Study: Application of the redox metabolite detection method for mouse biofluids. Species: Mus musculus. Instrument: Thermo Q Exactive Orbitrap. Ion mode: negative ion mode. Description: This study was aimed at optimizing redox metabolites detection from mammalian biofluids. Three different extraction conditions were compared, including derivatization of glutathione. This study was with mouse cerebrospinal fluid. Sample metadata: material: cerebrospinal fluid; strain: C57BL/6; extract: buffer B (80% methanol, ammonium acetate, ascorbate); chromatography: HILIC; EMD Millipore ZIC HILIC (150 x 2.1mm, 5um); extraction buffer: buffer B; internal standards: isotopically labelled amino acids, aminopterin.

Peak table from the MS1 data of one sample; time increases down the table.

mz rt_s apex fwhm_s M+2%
141.007 549 2.3e5 15 -
343.076 549 6.2e4 16 -
92.022 549 5.7e4 77 -
356.976 549 5.6e4 13 -
85.017 549 5.2e4 15 -
125.900 549 4.3e4 9 -
170.028 549 4.2e4 288 -
541.995 549 3.4e4 10 -
305.212 549 2.9e4 6 -
253.002 549 2.5e4 16 -
516.090 549 2.4e4 10 -
186.014 550 8.4e4 9 -
175.033 550 5.2e4 13 -
126.003 550 5.0e4 21 -
370.021 550 4.9e4 12 -
150.002 550 2.8e4 95 -
522.091 550 2.5e4 8 -
226.036 550 2.4e4 7 -
102.020 550 2.4e4 10 -
585.019 550 2.1e4 15 -
298.047 551 3.1e4 17 -
279.053 552 2.2e5 4 -
278.057 552 6.0e4 4 35
563.052 552 5.8e4 10 -
410.973 552 2.9e4 10 -
282.071 552 2.6e4 10 -
149.995 552 2.4e4 19 -
396.972 552 2.3e4 4 -
271.004 552 2.3e4 15 -
322.083 553 1.3e5 4 -
332.063 553 1.1e5 13 -
324.083 553 4.9e4 4 -
292.059 553 1.3e5 15 -
522.109 553 7.4e4 10 -
459.170 553 4.5e4 13 -
397.003 553 3.6e4 13 -
137.036 553 3.4e4 15 -
538.071 553 3.3e4 13 -
175.031 553 3.2e4 7 -
270.982 553 2.9e4 15 -
125.011 553 2.8e4 15 -
500.112 553 2.7e4 12 -
283.010 553 2.5e4 12 -
544.089 554 7.4e4 13 -
376.038 555 1.6e5 18 -
125.036 555 5.9e4 16 -
183.018 555 5.2e4 19 -
227.065 555 4.6e4 15 -
100.041 555 4.2e4 91 -
475.147 555 3.6e4 10 -
212.002 555 3.2e4 49 -
96.009 555 3.1e4 15 -
113.061 555 3.0e4 59 -
706.127 555 2.8e4 10 -
242.221 555 2.6e4 13 -
92.025 555 2.5e4 12 -
140.035 555 2.3e4 18 -
253.002 555 2.2e4 9 -
109.041 556 1.3e5 18 -
326.129 556 5.2e4 21 -
292.068 556 4.5e4 12 -
141.092 556 4.1e4 87 -
185.118 556 3.5e4 27 -
497.129 556 3.3e4 7 -
131.071 556 2.8e4 28 -
172.025 556 2.4e4 10 -
265.164 556 2.2e4 9 -
329.078 557 5.0e4 14 -
146.059 558 1.4e5 16 -
481.165 558 1.4e5 10 -
101.072 558 4.8e4 15 -
185.042 558 4.6e4 16 -
649.218 558 4.1e4 9 -
229.044 558 3.9e4 10 -
307.115 558 3.4e4 3 -
287.041 558 3.2e4 13 -
98.967 558 3.0e4 17 -
712.143 558 2.9e4 10 -
291.131 558 2.8e4 6 -
627.224 558 2.4e4 8 -
360.011 558 2.4e4 9 -
643.200 558 2.2e4 9 -
335.095 559 2.2e5 12 14
279.053 559 1.9e5 4 -
123.902 559 1.1e5 133 -
145.057 559 1.0e5 10 -
303.081 559 5.9e4 6 -
503.147 559 5.8e4 11 -
157.014 559 4.9e4 42 -
173.020 559 4.1e4 15 -
113.036 559 2.9e4 30 -
166.015 559 2.3e4 24 -
203.020 561 1.8e5 33 -
80.965 561 1.4e5 83 -
230.039 561 1.1e5 11 -
319.027 561 1.1e5 10 -
201.020 561 1.1e5 19 -
357.077 561 1.0e5 10 16
142.999 561 7.6e4 17 -
335.083 561 4.9e4 8 -
168.016 561 4.3e4 19 -
319.079 561 4.1e4 10 -
329.087 561 4.0e4 12 -
391.053 561 3.8e4 7 -
397.070 561 3.5e4 11 -
241.012 561 3.4e4 14 -
122.033 561 3.3e4 72 -
183.103 561 3.3e4 56 -
334.090 561 3.0e4 6 -
121.041 561 2.5e4 33 -
225.186 561 2.3e4 3 -
351.070 561 2.2e4 10 -
487.178 562 3.6e4 6 -
525.129 562 2.7e4 9 -
299.097 562 2.7e4 6 -
131.046 562 5.1e4 15 -
111.020 562 4.0e4 24 -
137.036 562 3.3e4 8 -
223.010 562 3.0e4 14 -
375.075 562 2.8e4 9 -
291.036 562 2.5e4 13 -
266.991 562 2.5e4 9 -
225.034 564 5.0e4 12 -
291.006 564 3.4e4 6 -
288.982 564 2.8e4 13 -
328.975 564 2.2e4 8 -
273.008 565 1.3e5 11 -
313.001 565 7.3e4 9 -
188.020 565 3.2e4 20 -
93.019 565 3.2e4 6 -
165.997 565 2.9e4 18 -
199.098 565 2.8e4 87 -
278.057 566 1.4e5 3 -
185.009 567 1.8e5 6 -
306.985 567 1.8e5 5 -
132.868 567 1.1e5 20 -
134.046 567 9.1e4 29 -
181.014 567 8.5e4 39 -
341.109 567 8.4e4 15 -
323.079 567 7.7e4 3 -
257.981 567 7.6e4 5 -
239.140 567 4.7e4 15 -
226.997 567 4.5e4 12 -
239.004 567 4.1e4 5 -
136.863 567 3.7e4 17 -
372.956 567 3.5e4 6 -
426.937 567 3.3e4 3 -
396.971 567 2.8e4 5 -
397.964 567 2.6e4 7 -
242.052 567 2.4e4 5 -
334.992 567 2.4e4 3 -
330.999 568 2.6e4 10 -
318.047 568 5.5e4 20 -
378.973 568 3.0e4 8 -
305.052 568 3.0e4 20 -
92.025 568 2.8e4 14 -
257.925 568 2.3e4 5 -
233.924 568 2.2e4 5 -
324.094 569 4.5e4 15 -
267.015 569 2.5e4 24 -
200.028 570 5.1e4 27 -
117.056 570 2.7e4 20 -
262.153 570 2.3e4 6 -
210.932 570 2.2e4 9 -
93.019 571 2.7e4 6 -
254.015 571 2.1e4 6 -
140.978 573 9.9e4 82 -
137.036 573 4.5e4 14 -
382.101 573 2.9e4 12 -
157.014 573 2.2e4 17 -
278.057 574 8.3e4 3 -
185.009 574 2.3e5 6 -
187.025 574 1.7e5 6 -
306.985 574 1.6e5 3 -
257.981 574 8.4e4 3 -
273.025 574 5.8e4 11 -
416.084 574 3.6e4 14 -
416.947 574 3.2e4 3 -
293.050 574 3.1e4 3 -
397.965 574 2.4e4 3 -
353.201 574 2.1e4 11 -
197.009 576 4.3e4 33 -
247.081 576 2.6e4 12 -
225.099 579 2.3e5 14 -
90.971 579 2.0e5 48 -
297.037 579 1.3e5 18 -
278.001 579 3.7e4 17 -
155.072 579 2.9e4 66 -
125.900 579 2.8e4 6 -
169.124 579 2.8e4 112 -
93.019 579 2.7e4 8 -
149.097 579 2.4e4 32 -
100.986 580 2.1e5 66 -
174.041 580 1.8e5 15 -
231.060 580 4.9e4 14 -
107.067 580 4.4e4 15 -
74.025 580 3.3e4 18 -
107.050 580 2.6e4 38 -
187.061 580 2.5e4 30 -
146.046 580 2.5e4 15 -
